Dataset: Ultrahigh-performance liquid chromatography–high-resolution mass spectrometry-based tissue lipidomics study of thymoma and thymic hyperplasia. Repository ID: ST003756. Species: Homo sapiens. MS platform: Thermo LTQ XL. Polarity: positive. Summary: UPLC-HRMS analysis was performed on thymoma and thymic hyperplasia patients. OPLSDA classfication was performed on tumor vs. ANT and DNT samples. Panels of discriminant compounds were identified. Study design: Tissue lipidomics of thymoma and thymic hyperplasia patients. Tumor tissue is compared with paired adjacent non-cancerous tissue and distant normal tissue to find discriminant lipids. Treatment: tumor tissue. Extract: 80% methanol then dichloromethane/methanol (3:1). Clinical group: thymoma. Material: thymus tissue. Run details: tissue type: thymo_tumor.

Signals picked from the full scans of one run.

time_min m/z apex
9.47 812.618 2.4e7
9.48 752.561 1.1e6
9.53 790.561 5.3e6
9.57 744.558 8.8e6
9.57 792.566 3.8e5
9.61 774.603 2.2e6
9.70 720.592 5.5e6
9.76 746.608 1.0e7
9.76 816.573 1.6e5
9.78 634.541 2.5e5
9.85 814.558 1.8e5
9.86 660.557 2.6e5
9.88 796.623 3.0e6
9.88 822.636 2.6e5
9.95 770.607 9.4e5
9.95 121.122 2.5e5
9.98 772.623 7.0e5
10.00 102.127 3.0e5
10.04 429.405 1.5e5
10.06 121.122 2.3e5
10.09 794.571 4.5e5
10.12 800.617 4.6e5
10.15 772.576 3.0e5
10.16 770.572 3.7e6
10.21 771.575 1.6e6
10.24 838.634 3.3e6
10.28 752.562 2.2e7
10.31 702.545 1.8e6
10.31 121.122 2.3e5
10.33 778.576 1.8e6
10.33 752.589 1.7e5
10.40 610.541 1.1e6
10.42 102.127 2.8e5
10.48 772.622 6.0e5
10.52 636.557 1.4e6
10.54 385.351 5.3e5
10.57 102.127 3.4e5
10.57 429.405 3.2e5
10.58 797.625 4.4e5
10.66 785.655 6.8e5
10.69 566.551 6.5e5
10.76 762.604 1.3e7
10.76 728.561 1.5e6
10.84 759.641 2.6e6
10.85 788.594 2.5e5
10.90 788.648 2.9e5
10.90 788.584 2.7e5
10.90 788.659 2.0e5
10.93 788.619 4.2e7
10.97 796.585 1.0e6
11.04 811.670 5.7e6
11.15 102.127 3.0e5
11.16 636.556 1.7e5
11.18 785.656 5.5e5
11.30 121.122 2.5e5
11.31 814.634 8.6e6
11.31 778.577 3.8e5
11.31 102.127 3.6e5
11.33 790.562 6.9e5
11.33 840.647 3.0e5
11.37 121.122 2.3e5
11.45 102.127 3.6e5
11.48 754.577 1.0e6
11.53 102.127 3.7e5
11.65 121.122 2.6e5
11.68 822.600 2.5e5
11.75 102.127 3.5e5
11.77 746.573 5.2e6
11.79 686.573 3.1e5
11.83 796.586 5.0e5
11.86 102.127 3.8e5
11.89 121.122 2.7e5
12.03 121.122 2.5e5
12.05 772.587 3.5e5
12.14 844.606 1.3e5
12.17 799.670 5.5e5
12.24 746.606 2.4e5
12.25 102.127 4.9e5
12.25 818.591 2.7e5
12.27 758.224 7.2e5
12.32 780.593 8.4e5
12.32 772.623 2.2e5
12.36 102.127 4.8e5
12.36 802.633 2.0e5
12.41 773.654 1.7e5
12.43 102.127 4.7e5
12.46 121.122 2.4e5
12.55 102.127 5.0e5
12.67 102.127 5.3e5
12.70 102.127 4.6e5
12.75 121.122 2.3e5
12.76 748.624 5.3e5
12.80 102.127 4.7e5
12.81 683.502 1.3e5
12.88 662.574 2.2e6
12.88 690.604 2.9e5
12.88 667.528 1.6e5
12.88 688.588 1.4e5
12.89 102.127 4.9e5
12.89 121.122 2.3e5
12.96 612.557 5.0e5
12.99 102.127 5.2e5
13.07 121.122 2.2e5
13.10 102.127 5.5e5
13.20 121.122 2.2e5
13.22 102.127 5.3e5
13.28 780.593 4.8e5
13.33 730.577 1.1e6
13.36 102.127 5.6e5
13.43 429.406 1.2e6
13.51 102.127 5.6e5
13.58 666.603 1.3e5
13.63 638.573 1.0e6
13.63 102.127 5.4e5
13.78 813.658 1.4e5
13.78 813.722 1.4e5
13.80 835.665 2.1e5
13.83 813.688 2.3e7
13.83 121.122 3.1e5
13.92 816.650 1.5e6
13.92 121.122 3.0e5
13.92 790.634 2.9e5
13.95 647.460 5.9e5
13.97 787.673 6.5e6
13.98 842.662 1.5e5
14.01 646.615 2.9e6
14.01 121.122 3.5e5
14.03 839.699 1.9e5
14.08 620.599 7.8e5
14.11 664.589 1.1e6
14.12 121.122 3.8e5
14.24 810.685 6.7e5
14.26 800.618 1.7e5
14.28 680.583 3.0e5
14.31 774.603 3.5e5
14.31 824.616 3.0e5
14.35 102.127 5.0e5
14.37 690.604 3.2e5
14.40 876.684 1.4e5
14.43 832.242 5.1e5
14.43 634.614 5.0e5
14.45 827.702 6.9e5
14.45 846.623 3.7e5
14.46 102.127 5.5e5
14.46 800.617 1.6e5
14.51 801.687 1.6e6
14.55 878.702 6.1e5
14.59 406.329 3.2e5
14.60 852.684 1.5e5
14.62 640.589 1.1e6
14.62 834.637 1.7e5
14.65 758.606 1.5e5
14.66 102.127 6.2e5
14.66 632.635 4.1e5
14.66 680.480 1.4e5
14.68 666.604 3.4e5
14.71 606.619 6.2e5
14.71 102.127 6.2e5
14.71 121.122 6.1e5
14.77 670.611 3.9e5
14.79 648.631 1.0e7
14.79 693.688 5.3e5
14.79 630.619 4.3e5
14.79 844.679 1.4e5
14.80 841.718 1.2e6
14.85 815.702 4.5e6
14.85 622.614 6.5e5
14.88 682.599 4.3e5
14.88 708.614 2.7e5
14.91 121.122 6.5e5
14.97 662.645 2.5e5
15.02 102.127 7.0e5
15.10 121.122 6.7e5
15.11 102.127 7.2e5
15.13 177.034 1.3e5
15.21 121.122 6.3e5
15.24 102.127 7.4e5
15.27 634.650 3.2e5
15.31 102.127 7.7e5
15.32 710.630 2.5e5
15.34 736.646 2.7e5
15.35 121.122 7.2e5
15.39 650.645 2.5e5
15.42 102.127 8.0e5
15.50 762.661 1.3e5
15.56 102.127 8.6e5
15.56 118.086 1.4e5
15.59 882.736 7.9e5
15.59 102.127 7.8e5
15.59 103.111 1.5e5
15.61 430.409 3.2e5
15.63 121.122 7.0e5
15.67 102.127 7.7e5
15.71 102.127 8.1e5
15.71 738.662 3.2e5
15.76 764.679 7.2e5
15.77 790.694 4.6e5
15.80 118.086 1.4e5
15.82 816.710 5.2e5
15.84 102.127 7.6e5
15.88 842.725 2.9e5
15.93 880.722 1.6e6
15.93 121.122 8.4e5
15.93 868.741 3.4e5
15.93 908.751 2.5e5
15.95 894.757 9.9e5
15.96 944.772 2.5e5
15.98 103.111 1.7e5
16.00 102.127 8.7e5
16.06 121.122 8.4e5
16.09 740.677 1.5e5
16.11 766.694 1.0e6
16.12 792.710 2.5e6
16.14 818.726 3.3e6
16.15 163.004 3.7e5
16.15 163.115 3.3e5
16.15 163.227 1.4e5
16.17 844.742 4.3e6
16.18 121.122 1.1e6
16.23 896.773 8.9e6
16.23 870.758 6.0e6
16.23 924.801 4.9e5
16.24 102.127 6.1e5
16.26 920.773 2.2e6
16.26 946.788 1.3e6
16.26 121.122 1.1e6
16.29 103.111 2.1e5
16.32 102.127 6.7e5
16.32 832.740 1.6e5
16.35 858.756 3.5e5
16.35 806.724 1.7e5
16.36 948.802 6.1e5
16.36 884.771 1.7e5
16.38 922.788 1.9e6
16.42 794.726 1.9e6
16.45 820.742 5.1e6
16.47 846.758 1.0e7
16.50 872.774 2.6e7
16.50 898.788 2.0e7
16.50 100.090 2.8e5
16.51 121.122 1.2e6
16.51 875.782 7.4e5
16.51 926.816 7.0e5
16.51 103.111 2.1e5
16.51 877.724 1.7e5
16.51 919.714 1.3e5
16.51 102.091 1.3e5
16.53 102.127 6.4e5
16.53 893.699 1.3e5
16.54 922.787 1.9e6
16.54 948.802 7.9e5
16.59 102.127 6.5e5
16.62 808.740 2.4e5
16.63 860.773 9.0e5
16.63 834.756 4.9e5
16.65 102.127 7.0e5
16.65 886.787 5.1e5
16.66 924.802 1.7e6
16.66 950.817 4.3e5
16.71 102.127 6.5e5
16.72 100.202 4.2e5
16.74 822.757 3.5e6
16.75 100.091 1.4e6
16.75 100.314 3.1e5
16.75 900.770 1.3e5
16.77 848.773 1.2e7
16.77 100.091 1.4e6
16.78 874.789 3.7e7
16.78 900.804 2.3e7
16.78 877.797 1.3e6
16.78 100.202 8.4e5
16.78 875.820 1.7e5
16.80 100.091 1.3e6
16.81 100.202 7.2e5
16.84 103.111 2.3e5
16.85 926.817 7.6e5
16.87 879.740 1.7e5
16.90 862.788 7.0e5
16.90 103.111 2.5e5
16.91 121.122 1.2e6
16.91 888.802 6.0e5
16.91 836.771 3.8e5
16.93 952.831 1.3e5
16.97 121.122 1.2e6
16.97 102.127 7.0e5
16.99 100.314 4.9e5
17.02 100.315 9.5e5
17.02 100.426 5.9e5
17.02 100.538 2.2e5
17.05 876.805 2.3e7
17.05 902.819 1.6e7
17.05 850.789 5.9e6
17.05 100.315 9.7e5
17.05 928.833 9.5e5
17.05 881.756 1.6e5
17.06 121.122 1.4e6
17.08 824.771 1.6e5
17.09 102.127 7.4e5
17.11 121.122 1.3e6
17.11 100.426 6.1e5
17.14 121.122 1.4e6
17.18 890.817 2.6e5
17.20 121.122 1.4e6
17.20 864.803 1.5e5
17.21 103.111 2.4e5
17.23 102.127 7.4e5
17.29 103.111 2.5e5
17.30 904.835 5.0e6
17.30 930.850 9.1e5
17.30 102.127 8.2e5
17.30 100.539 3.0e5
17.30 100.650 1.7e5
17.32 879.823 1.0e6
17.33 121.122 1.3e6
17.33 102.127 8.3e5
17.35 103.111 2.6e5
17.38 118.086 1.5e5
17.40 121.122 1.1e6
17.43 102.127 8.7e5
17.46 103.111 2.5e5
17.50 102.127 9.2e5
17.55 121.122 1.3e6
17.62 102.127 9.3e5
17.66 121.122 1.3e6
17.66 102.127 9.2e5
17.68 103.111 2.6e5
17.71 102.127 8.9e5
17.74 102.127 9.3e5
17.74 103.111 2.5e5
17.78 138.055 1.3e5
17.89 103.111 2.7e5
17.94 121.122 1.3e6
